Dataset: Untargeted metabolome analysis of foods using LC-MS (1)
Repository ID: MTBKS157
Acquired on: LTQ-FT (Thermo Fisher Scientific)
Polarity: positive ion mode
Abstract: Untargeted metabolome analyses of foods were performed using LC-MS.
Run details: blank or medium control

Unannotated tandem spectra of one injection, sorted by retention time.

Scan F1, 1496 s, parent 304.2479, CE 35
198.8847	7
244.9404	4
258.9078	20
262.9166	44
263.8476	21
266.0251	3
276.7402	5
280.8540	26
285.9856	19
286.8033	100

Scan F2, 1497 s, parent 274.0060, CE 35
159.1401	19
188.9355	14
203.1530	23
223.2837	8
228.0993	9
230.2062	43
232.7858	100
243.7535	25
251.0928	21
255.8962	81

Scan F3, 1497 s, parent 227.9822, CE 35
186.9191	100

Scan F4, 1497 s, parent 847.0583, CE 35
264.0591	9
777.5409	19
790.2606	100
790.9814	22
817.1732	51
823.6642	19

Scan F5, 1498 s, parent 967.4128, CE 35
819.9213	16
924.8113	100

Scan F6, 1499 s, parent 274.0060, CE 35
130.9079	11
160.8534	10
173.1626	6
174.8752	34
179.1047	10
200.9600	6
210.9540	17
217.0334	16
230.9058	3
232.9010	13
244.9985	13
255.2251	99
256.0829	100
257.2255	29
258.8178	11
261.3045	26
270.2689	12

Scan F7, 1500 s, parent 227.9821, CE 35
186.8580	100
210.1018	3

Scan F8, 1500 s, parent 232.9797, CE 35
191.7862	100
194.8338	4
209.8522	14
218.0048	11

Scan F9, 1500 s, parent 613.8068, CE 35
230.9412	13
424.2472	4
486.0709	7
540.1089	15
569.9189	10
572.6883	24
577.1141	100
594.2208	17

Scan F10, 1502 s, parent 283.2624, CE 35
95.0886	3
125.0182	4
135.0445	4
177.1401	4
183.0646	5
185.2164	4
213.1400	6
225.2631	4
227.2317	8
237.2646	4
241.1026	51
241.8739	19
255.0323	3
265.1047	100
270.2428	4

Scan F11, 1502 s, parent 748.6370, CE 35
344.0484	29
444.4633	54
667.7392	100
729.9644	39

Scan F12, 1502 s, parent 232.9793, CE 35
191.8033	100
209.8050	14
215.0399	3
217.9824	10

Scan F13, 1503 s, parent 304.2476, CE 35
130.8923	6
240.9816	6
255.1057	5
259.1850	6
262.8224	53
263.9587	8
267.9047	7
273.7058	5
280.9482	7
285.9221	49
286.9070	100

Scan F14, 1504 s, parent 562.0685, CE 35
498.6992	18
515.5511	17
520.6342	12
544.1528	33
553.2298	100

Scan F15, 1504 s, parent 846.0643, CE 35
275.5404	13
786.8722	61
810.4330	100

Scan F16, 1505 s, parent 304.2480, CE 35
258.2671	8
259.0061	5
260.9370	5
262.2370	5
262.9069	52
272.0868	3
280.7445	12
285.8174	12
286.8966	100
290.8887	9

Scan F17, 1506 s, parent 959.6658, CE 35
380.6326	26
841.2341	83
844.0716	100
871.2600	33

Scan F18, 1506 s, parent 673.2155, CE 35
413.1005	7
608.6650	21
652.7087	100
654.8251	6

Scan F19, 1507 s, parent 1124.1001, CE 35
783.8424	32
877.0859	31
892.3489	100
963.3993	21
1098.3960	58

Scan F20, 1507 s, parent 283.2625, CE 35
121.0965	5
122.9149	3
135.1061	15
213.0380	9
227.0645	9
237.1971	4
241.1170	38
241.8602	14
247.1001	34
263.0040	3
265.1789	100

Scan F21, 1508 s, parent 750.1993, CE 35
297.8770	8
641.4491	21
649.5153	14
685.2135	7
691.5506	14
731.7225	76
736.9503	100

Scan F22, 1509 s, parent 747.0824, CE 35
659.4603	29
700.7903	23
704.7377	58
705.8922	28
726.9557	38
728.6507	100

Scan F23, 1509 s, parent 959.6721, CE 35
426.9066	30
880.4567	47
930.3967	100
945.4766	31
946.7996	59
952.5212	32

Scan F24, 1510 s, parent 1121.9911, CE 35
533.9786	5
552.2623	14
578.8866	12
665.8163	4
667.1796	6
732.2094	5
764.2199	7
779.0519	8
798.2423	20
859.0938	5
869.8958	14
878.3562	9
879.2906	8
890.2531	21
990.2278	100
991.3049	14

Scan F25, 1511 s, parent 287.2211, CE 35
110.9525	4
132.9960	9
148.0386	7
160.8229	8
170.8805	13
173.0421	4
174.9866	33
183.0109	4
189.1448	6
199.1508	9
222.9348	4
225.1529	4
227.2771	31
246.2420	10
259.0329	16
263.9130	4
269.2349	100
275.1863	22

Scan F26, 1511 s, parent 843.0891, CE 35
489.3177	32
570.1642	29
744.8693	82
795.6472	31
810.1191	100
828.6646	27

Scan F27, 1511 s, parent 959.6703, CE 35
940.6509	100

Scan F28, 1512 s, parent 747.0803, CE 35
308.1672	7
700.7737	16
710.7162	19
729.8436	100

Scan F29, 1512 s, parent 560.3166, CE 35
263.8992	8
287.1689	13
516.6207	15
519.3765	30
539.4149	32
541.8516	4
542.8881	27
551.3908	100

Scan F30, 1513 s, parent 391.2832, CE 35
148.9229	67
149.9082	59
166.9092	48
168.0627	16
258.9935	14
260.1810	12
278.8987	67
279.9724	100
296.2303	9
322.9988	7
351.1447	7
373.9211	8
374.9891	8
383.2726	8
